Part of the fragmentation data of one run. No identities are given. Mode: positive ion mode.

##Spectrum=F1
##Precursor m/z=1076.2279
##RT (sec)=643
Ion m/z	I
87.0432	14
145.0869	2
191.1259	3
261.1729	3
302.2044	3
409.2628	3
457.2734	3
475.2957	3
533.2688	2
545.3608	4
649.3052	3
689.4418	3
706.1693	3
821.8649	3
823.5316	3
861.2597	3
1021.3888	3
1028.3568	3
1029.2057	3
1030.2279	3
1031.4771	3
1046.9457	3
1047.7255	7
1048.2644	3
1048.7167	5
1052.7113	3
1053.2167	4
1053.7229	6
1054.2089	3
1068.7716	3
1072.7814	3
1073.2365	17
1073.7437	22
1074.1781	3
1074.2520	18
1076.2289	100

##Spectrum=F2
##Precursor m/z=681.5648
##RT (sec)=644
Ion m/z	I
233.1794	2
307.6814	2
325.2084	2
337.1035	52
338.1073	9
365.1356	100
366.1378	28
367.1440	2
495.2648	2
551.3271	3
663.4460	3
664.4534	3
678.4033	6
679.4276	4
679.4567	4
681.5623	64

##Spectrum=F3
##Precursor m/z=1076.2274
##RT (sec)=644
Ion m/z	I
87.0430	7
99.0795	2
202.1284	4
203.1045	3
203.1235	2
204.1391	3
229.1493	4
436.9461	3
589.4216	4
705.9756	2
734.8393	2
769.4149	3
786.5312	3
799.5320	3
826.4894	2
876.5037	3
918.9697	5
921.6034	3
932.1458	3
934.1619	2
958.6390	3
1031.7473	2
1037.0201	3
1047.7412	3
1052.7330	6
1053.2323	6
1053.6324	2
1053.7069	5
1056.6964	2
1072.6090	2
1073.2433	17
1073.6259	3
1073.7625	14
1074.1974	5
1074.2570	12
1076.2256	100

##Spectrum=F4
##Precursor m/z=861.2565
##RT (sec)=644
Ion m/z	I
81.0308	3
117.0910	2
175.1337	2
233.1782	2
363.9172	3
365.1308	4
409.2665	4
438.2831	3
438.7913	4
447.2927	3
486.0188	3
496.3197	4
496.8271	5
525.3572	3
525.8448	3
583.3967	3
583.8928	2
621.4134	3
641.9148	3
737.5126	4
795.5698	3
803.2396	4
835.1143	3
853.5995	3
854.5850	3
857.5651	3
857.6232	4
857.6722	6
857.7444	3
858.6336	4
858.6973	3
858.9608	2
859.1168	4
859.2850	7
859.5979	10
861.2678	100

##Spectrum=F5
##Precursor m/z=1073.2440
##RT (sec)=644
Ion m/z	I
87.0446	81
173.0799	22
203.1214	30
212.1464	31
235.1817	32
261.0863	29
337.0988	26
372.2375	41
420.2505	32
591.3566	24
706.4827	23
708.4491	22
724.8163	24
810.5287	24
853.5729	23
860.9660	23
930.6000	26
989.1646	56
1025.2129	23
1052.7180	39
1053.2286	94
1053.7013	40
1053.7573	23
1054.2407	44
1060.7321	23
1070.1320	26
1070.1835	30
1070.7589	61
1071.2716	35
1071.6770	24
1071.7207	39
1073.2343	100

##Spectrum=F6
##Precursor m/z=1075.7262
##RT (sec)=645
Ion m/z	I
87.0435	12
99.0793	2
175.1318	2
203.1278	2
206.1411	3
302.2070	3
337.1080	3
399.2325	3
417.2409	2
418.2925	2
533.3196	3
563.3738	2
566.1055	3
588.8973	2
592.3954	2
660.4538	2
803.2223	3
854.5881	2
959.4779	2
990.1942	2
991.8173	2
1030.2089	2
1048.2233	2
1052.7178	7
1053.2195	3
1053.7284	3
1055.2711	3
1068.5536	2
1069.3431	2
1071.1149	2
1071.2144	3
1071.7543	3
1073.2567	24
1073.6091	3
1073.7424	27
1075.7286	100

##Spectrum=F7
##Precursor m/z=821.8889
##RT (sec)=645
Ion m/z	I
145.0830	5
325.2052	4
338.1002	4
341.1963	5
441.8185	4
474.9986	5
503.3118	4
611.4072	7
685.4458	5
742.5053	4
751.5698	13
752.5703	6
757.6313	4
770.2421	4
785.5168	5
797.5354	5
802.8961	9
803.2111	13
803.3999	6
803.5625	8
806.5497	13
817.5320	10
818.2692	7
818.5675	12
818.8909	6
819.2812	5
819.9026	29
820.1076	4
820.1472	8
820.2326	21
820.3376	5
821.8890	100

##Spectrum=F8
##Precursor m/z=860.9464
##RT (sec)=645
Ion m/z	I
101.0939	23
176.1336	19
198.1216	20
235.1618	24
389.2509	18
409.2678	23
417.2435	19
438.2746	19
438.7972	27
446.2750	20
447.2819	32
467.3077	34
467.8199	39
496.3254	21
505.3302	21
525.8615	23
554.8840	28
583.3967	29
583.8970	20
612.4178	38
621.4341	23
699.9915	33
738.5164	20
787.5453	21
795.5488	25
802.8992	30
803.5596	25
853.5948	43
854.5834	20
857.5981	30
857.6254	31
857.6786	70
858.6745	62
859.2786	100

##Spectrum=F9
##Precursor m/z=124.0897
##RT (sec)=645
Ion m/z	I
83.0616	1
84.0626	1
124.0871	100

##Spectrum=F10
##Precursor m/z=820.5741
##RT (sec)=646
Ion m/z	I
87.0427	100
203.1272	30
337.1042	50
365.1322	26
443.2850	20
457.2683	21
466.3118	25
496.3401	20
568.3541	20
626.9110	24
649.4299	20
693.6640	20
751.5750	92
752.5372	28
752.5919	23
786.5367	26
792.0434	21
796.5373	22
797.4343	20
803.2148	37
806.2372	21
816.5700	56
816.7022	23
817.0698	49
817.3696	40
817.5488	37
818.0770	36
818.2106	25
818.5723	52
820.5687	55

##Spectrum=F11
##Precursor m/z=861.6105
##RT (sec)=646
Ion m/z	I
81.0304	21
99.0785	16
101.1051	17
157.1206	21
233.1752	25
438.2819	33
447.2971	26
467.3006	33
505.3455	17
525.3533	37
554.8706	23
559.5226	24
584.3884	16
612.4141	28
670.4611	16
679.4598	19
795.5385	21
796.5562	17
802.8998	16
853.9280	37
857.6889	57
857.9655	18
858.5870	34
859.0906	21
859.2823	52
859.6121	100
859.6737	33
859.9406	94

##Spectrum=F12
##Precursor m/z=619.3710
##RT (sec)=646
Ion m/z	I
140.0034	8
159.0966	7
203.0800	11
216.9193	8
233.1870	6
242.2806	8
277.1378	6
283.2595	7
285.0087	6
313.2013	6
331.9290	7
337.0977	20
466.5613	7
467.9787	9
486.9592	8
516.3250	14
573.2750	6
573.3606	6
574.3683	6
583.5488	6
602.5638	7
615.5665	13
616.2753	9
616.5085	5
616.5833	30
616.9109	5
617.4038	18
617.5910	9
619.3710	100

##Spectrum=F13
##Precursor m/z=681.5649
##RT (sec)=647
Ion m/z	I
186.1171	3
337.1029	54
338.1064	8
339.1071	2
365.1353	100
366.1383	25
367.1443	3
467.3127	2
495.2617	4
608.4031	3
663.4512	4
678.2780	2
678.4213	11
679.4502	2
679.5972	2
681.5645	68

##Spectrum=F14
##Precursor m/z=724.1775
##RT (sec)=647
Ion m/z	I
87.0435	59
99.0817	12
101.0953	18
117.0899	20
175.1326	12
200.1220	20
229.1428	15
233.1756	19
283.2649	17
305.8737	14
337.1096	15
409.7694	12
447.2930	13
567.3675	12
685.4357	100
686.4499	37
706.1547	12
720.4830	17
720.6331	18
721.5059	24
721.6375	18
722.5230	16
724.1752	54

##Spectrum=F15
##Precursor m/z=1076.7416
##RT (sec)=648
Ion m/z	I
87.0443	5
157.1055	3
157.1286	3
181.1150	2
187.1286	2
200.1199	4
206.1197	4
226.9567	4
515.3325	2
563.3636	4
593.3372	3
603.7063	3
619.4165	3
620.4001	2
675.9503	2
756.4929	3
812.5214	3
881.5757	3
882.5706	2
938.6703	2
959.7178	2
965.8406	2
979.3167	2
988.7070	2
995.6608	2
1048.2214	3
1053.2173	8
1053.7228	3
1063.9015	2
1073.1842	4
1073.2479	9
1073.7493	25
1073.8134	5
1074.2748	11
1074.7949	6
1076.7390	100

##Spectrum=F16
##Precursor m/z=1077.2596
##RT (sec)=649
Ion m/z	I
87.0453	9
157.0893	4
203.1295	5
233.1330	2
337.1125	3
631.4252	3
821.5204	4
838.9244	3
853.5773	2
857.2750	3
932.8528	3
968.6518	3
969.6665	3
989.6611	3
995.5804	2
1018.1809	3
1028.6329	3
1031.2074	3
1035.4915	3
1047.1843	3
1052.7263	3
1053.2289	6
1073.1788	3
1073.2496	12
1073.6068	4
1073.6663	5
1073.7391	15
1074.1729	4
1074.2556	19
1074.6846	3
1074.7783	10
1075.2574	4
1075.2966	6
1075.5972	4
1075.7289	85
1077.2450	100

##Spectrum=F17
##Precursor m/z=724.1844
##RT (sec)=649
Ion m/z	I
81.0311	14
87.0438	33
117.0894	19
175.1339	19
186.1232	26
215.1428	12
233.1736	18
244.1646	11
248.1662	17
273.1874	11
283.2704	16
354.2353	13
389.2461	11
554.3667	13
575.0021	11
679.4584	21
685.4366	100
686.4418	33
718.1738	12
720.5045	11
721.5245	21
721.6451	17
722.1958	14
724.1855	50

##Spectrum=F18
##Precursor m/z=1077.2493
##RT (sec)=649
Ion m/z	I
87.0430	5
115.0743	5
158.1244	3
159.1345	3
188.0691	2
200.1192	3
203.1263	9
206.1389	2
226.9514	7
227.1348	3
255.0598	2
261.1750	2
329.1600	3
371.2312	3
580.3555	2
803.2223	3
853.5664	4
865.9510	2
880.2851	2
969.6608	3
995.7042	3
1024.6646	2
1030.2460	2
1039.7020	2
1047.7252	5
1053.2086	5
1072.7886	2
1073.2534	9
1073.7500	12
1074.2649	18
1074.6980	2
1074.7734	14
1075.2626	5
1075.6169	3
1075.7272	61
1077.2467	100

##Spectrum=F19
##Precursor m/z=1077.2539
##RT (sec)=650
Ion m/z	I
115.0734	3
159.1346	3
186.1198	3
261.1781	3
283.2609	3
309.2292	3
337.1002	3
389.2506	3
390.2693	3
603.4062	4
738.4951	3
738.5377	3
762.0524	2
783.5693	3
786.0270	3
853.5789	3
854.5842	3
911.5979	3
911.6376	3
938.5715	4
994.9233	3
1053.2120	5
1053.2701	5
1053.7382	5
1066.2987	3
1073.0690	4
1073.2363	8
1073.7682	10
1074.2682	12
1074.3494	3
1074.5135	3
1074.7603	10
1075.2797	6
1075.6293	4
1075.7225	52
1077.2493	100

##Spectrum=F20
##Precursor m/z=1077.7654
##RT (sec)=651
Ion m/z	I
87.0439	7
99.0763	5
389.2516	14
596.8940	5
621.4130	14
648.7828	5
679.4656	4
690.4604	5
725.8060	5
804.2182	4
815.5684	5
853.5783	5
854.6078	5
872.6042	4
886.1712	5
911.6164	5
914.1494	4
915.2850	5
969.1017	4
982.2622	4
1027.6952	6
1028.7389	7
1046.6959	4
1052.7345	5
1073.1705	4
1073.2495	8
1073.7925	6
1074.1993	9
1074.2631	19
1074.7782	12
1075.2733	13
1075.5417	5
1075.7247	81
1076.0397	6
1076.2374	67
1077.7528	100

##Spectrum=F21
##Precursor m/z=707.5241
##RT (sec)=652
Ion m/z	I
81.0311	9
99.0793	3
117.0934	5
158.1079	3
186.1240	3
255.1586	3
267.1756	4
287.2042	3
310.8380	3
314.1987	3
351.2507	4
365.1343	100
365.2461	3
366.1367	32
370.9456	3
503.3619	3
621.4240	4
639.3311	4
639.5325	12
704.1313	3
704.4732	5
704.5514	4
704.9658	5
705.1511	4
705.4714	13
705.8082	12
705.8945	4
705.9947	6

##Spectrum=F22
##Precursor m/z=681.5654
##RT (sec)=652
Ion m/z	I
284.2652	2
293.1992	2
322.2157	3
337.1046	62
338.1098	12
339.1091	3
365.1351	100
366.1419	26
367.1448	4
371.2390	2
439.1911	3
495.2617	3
663.4473	3
677.4084	2
678.4128	6
679.4307	9
681.5626	80

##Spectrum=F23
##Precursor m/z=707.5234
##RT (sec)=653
Ion m/z	I
90.9747	4
115.0814	2
137.1019	2
226.9543	6
337.0889	3
338.1095	3
365.1354	100
366.1397	27
367.1339	4
389.2531	4
398.7347	3
472.2971	2
505.3370	5
572.1276	2
618.5403	3
639.5286	7
640.5397	2
698.4755	2
704.4557	7
704.7836	3
704.9652	2
704.9875	3
705.1749	3
705.4705	11
705.5369	5
705.6948	2
705.8034	10

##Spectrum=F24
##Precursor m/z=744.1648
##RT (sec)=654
Ion m/z	I
164.9209	12
203.1239	15
226.9514	12
244.1633	11
256.1534	10
291.1569	11
291.1931	11
306.2133	11
309.2721	20
337.1057	12
387.2322	13
401.2359	15
445.2948	10
532.6016	13
676.5815	15
677.4164	14
677.5783	11
703.3084	12
715.1810	16
724.8042	24
725.5010	100
725.8405	41
726.1639	39
740.2376	11
741.4172	14
741.4848	18
741.9930	17
742.5162	41
742.6462	14
742.6645	13
744.1614	89

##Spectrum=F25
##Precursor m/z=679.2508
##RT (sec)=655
Ion m/z	I
248.1724	2
283.2628	3
293.1972	2
327.2313	3
337.1044	49
338.1075	11
339.1083	3
365.0550	2
365.1351	100
366.1383	19
367.1445	3
415.2233	2
495.2680	2
505.0495	2
609.4891	4
610.4856	2
675.4512	3
675.9724	2
676.5932	2
677.3270	3
677.4119	22
677.5800	2

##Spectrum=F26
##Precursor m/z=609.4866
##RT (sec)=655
Ion m/z	I
87.0439	21
142.9397	14
167.0531	12
190.8951	8
195.0943	9
200.9512	8
210.9229	8
223.1301	12
291.2120	7
301.2183	12
308.1852	8
311.0390	7
311.2946	11
327.2279	100
328.2360	24
337.1049	13
337.1641	10
338.1128	16
341.1993	8
351.3133	7
389.2392	7
462.2801	7
477.0093	9
591.5150	7
598.9400	8
606.4105	12
606.9209	8
607.1855	9
607.4550	9
609.4867	60

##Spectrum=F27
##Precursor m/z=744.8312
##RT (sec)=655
Ion m/z	I
87.0428	87
145.0852	14
197.1279	18
226.9536	14
277.0247	15
295.8567	14
327.2291	37
337.1084	25
417.2335	15
609.4954	30
610.4870	15
676.5827	19
677.4664	16
701.5001	15
725.1562	15
725.5071	52
725.8387	100
726.1722	55
726.5005	14
726.8280	19
727.4833	15
740.7365	15
741.4854	26
741.5327	20
742.5085	71
742.5746	29
743.1796	42

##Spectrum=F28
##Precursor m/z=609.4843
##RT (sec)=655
Ion m/z	I
87.0424	16
117.0958	7
158.9631	8
164.9115	6
173.1106	6
204.1549	9
205.0792	5
218.9186	5
226.9502	10
233.1673	8
244.1566	8
283.2619	14
298.9795	5
325.2059	5
327.1480	5
327.2255	51
327.3301	5
328.2345	23
337.0897	9
338.1120	8
365.1384	6
473.9232	6
515.4498	5
540.9604	5
558.3254	5
588.3783	7
606.3318	5
606.3938	8
606.6163	6
607.5020	12
607.9144	9
609.4886	100

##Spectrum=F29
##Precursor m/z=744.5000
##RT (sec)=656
Ion m/z	I
87.0435	10
117.0884	17
258.1636	10
283.1644	7
287.1773	7
296.1784	11
337.0999	10
438.2756	7
609.4790	16
676.5870	16
678.4317	8
678.6012	10
691.4549	7
725.0101	7
725.4982	26
725.8320	44
726.1583	41
726.5005	14
740.6151	8
740.8388	12
741.5002	7
741.5376	10
741.6081	9
742.3724	7
742.5150	34
742.6046	9
742.8403	27
744.4980	100

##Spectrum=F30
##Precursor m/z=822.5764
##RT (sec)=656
Ion m/z	I
81.0321	14
99.0783	7
186.1232	9
287.1864	5
328.9059	5
438.2385	6
515.3268	5
525.8481	8
554.3769	5
612.3997	5
615.5750	5
615.7754	5
642.4310	6
670.9568	7
683.4034	7
685.4019	6
699.4816	6
707.5207	5
725.5114	5
785.5600	5
786.0143	6
786.5355	12
803.5529	7
806.2198	5
819.5627	6
819.6264	8
819.8043	5
819.9073	10
820.1439	6
820.2324	14
820.5714	14
820.9166	21
821.0510	7
822.5685	100

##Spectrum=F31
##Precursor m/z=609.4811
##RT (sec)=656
Ion m/z	I
87.0436	13
97.0660	9
117.0927	11
158.9697	8
175.1324	12
226.9495	18
227.9564	7
229.1413	8
242.8421	7
252.8807	8
309.0097	10
327.1609	8
327.2273	85
329.2604	8
337.1006	18
351.0915	8
380.4212	8
409.2716	11
430.9557	7
471.0374	7
499.3153	7
539.3059	11
540.2081	12
553.5850	8
588.8828	8
590.0655	7
601.4220	9
606.3951	18
606.4434	8
606.5035	10
607.4948	9
609.4816	100

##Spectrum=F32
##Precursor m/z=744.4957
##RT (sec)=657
Ion m/z	I
81.0275	10
87.0436	37
101.0741	7
117.0931	11
175.1296	15
200.1214	16
229.1518	8
258.1646	8
302.1734	8
327.2293	13
438.2687	10
609.5048	11
655.9586	8
664.8894	8
676.5840	8
703.5237	9
725.4996	20
725.8227	38
726.1655	29
726.4965	10
729.4731	10
740.8413	12
741.2177	12
741.3823	11
741.4976	16
741.5969	12
742.5027	30
742.7993	11
742.8471	50
744.5024	100

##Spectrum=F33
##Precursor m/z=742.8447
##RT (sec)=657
Ion m/z	I
87.0435	65
99.0840	50
117.0901	42
200.1182	31
201.1428	40
204.1283	44
233.1831	30
287.6830	32
296.1901	35
309.2756	76
313.1968	32
320.2399	31
345.2260	37
355.2470	32
495.2999	32
609.4805	65
722.4982	31
725.4946	70
726.1577	34
729.1616	33
739.6041	82
739.8285	39
740.6109	48
740.6473	47
740.8483	33
742.8422	100

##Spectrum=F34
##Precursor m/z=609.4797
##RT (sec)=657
Ion m/z	I
81.0248	10
87.0414	18
132.9868	10
137.1074	12
159.1390	8
175.0347	8
175.1336	9
183.1200	11
233.1711	9
241.0929	8
255.2426	8
289.2437	8
323.3107	8
327.2279	42
328.2397	21
337.1056	31
340.7310	12
404.9177	12
522.1630	8
572.9194	8
574.9494	11
575.5586	8
576.0219	12
606.3373	15
609.4830	100

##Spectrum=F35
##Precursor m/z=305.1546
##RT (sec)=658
Ion m/z	I
90.9723	4
91.0535	3
101.0500	4
166.1198	3
170.9645	3
170.9900	4
212.2342	15
213.2448	5
234.9788	2
245.0765	3
282.9784	2
287.1163	4
303.1332	4
303.2993	3
305.1561	100

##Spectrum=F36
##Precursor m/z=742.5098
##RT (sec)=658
Ion m/z	I
87.0444	95
99.0787	22
200.1200	27
203.1289	41
229.1400	51
258.1584	33
315.2029	35
337.1067	57
341.1904	31
429.2847	24
472.1637	19
475.2795	24
525.3461	23
725.4869	20
725.8538	31
726.1685	28
728.4557	20
728.8332	22
739.4817	21
739.5939	52
740.1584	20
740.4816	21
740.5415	21
740.6594	24
742.5086	100

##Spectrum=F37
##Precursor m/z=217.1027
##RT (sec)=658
Ion m/z	I
80.9472	26
90.9748	4
194.9989	3
217.1026	100

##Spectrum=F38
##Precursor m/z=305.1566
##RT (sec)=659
Ion m/z	I
91.0538	6
92.0568	2
142.9410	3
156.9853	2
213.2241	2
236.9270	2
258.0821	2
303.0731	2
303.1454	7
305.1547	100

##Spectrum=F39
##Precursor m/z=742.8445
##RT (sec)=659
Ion m/z	I
87.0445	87
117.0888	17
203.1283	25
229.1375	19
311.1875	15
666.4788	17
676.5834	22
698.4591	16
725.8113	21
729.4956	31
739.2684	23
739.4772	23
739.5743	18
739.8019	16
740.1315	33
740.6055	35
740.8508	28
742.8535	100

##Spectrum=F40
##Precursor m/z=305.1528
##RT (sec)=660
Ion m/z	I
80.9384	3
86.0930	2
91.0548	9
99.1150	3
111.1122	3
188.0794	2
212.2192	2
213.2404	4
263.9453	2
303.1381	5
303.2290	3
305.1570	100

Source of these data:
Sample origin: Homo sapiens
Acquired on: maXis
This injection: material: feces
Data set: Danone fermentation study
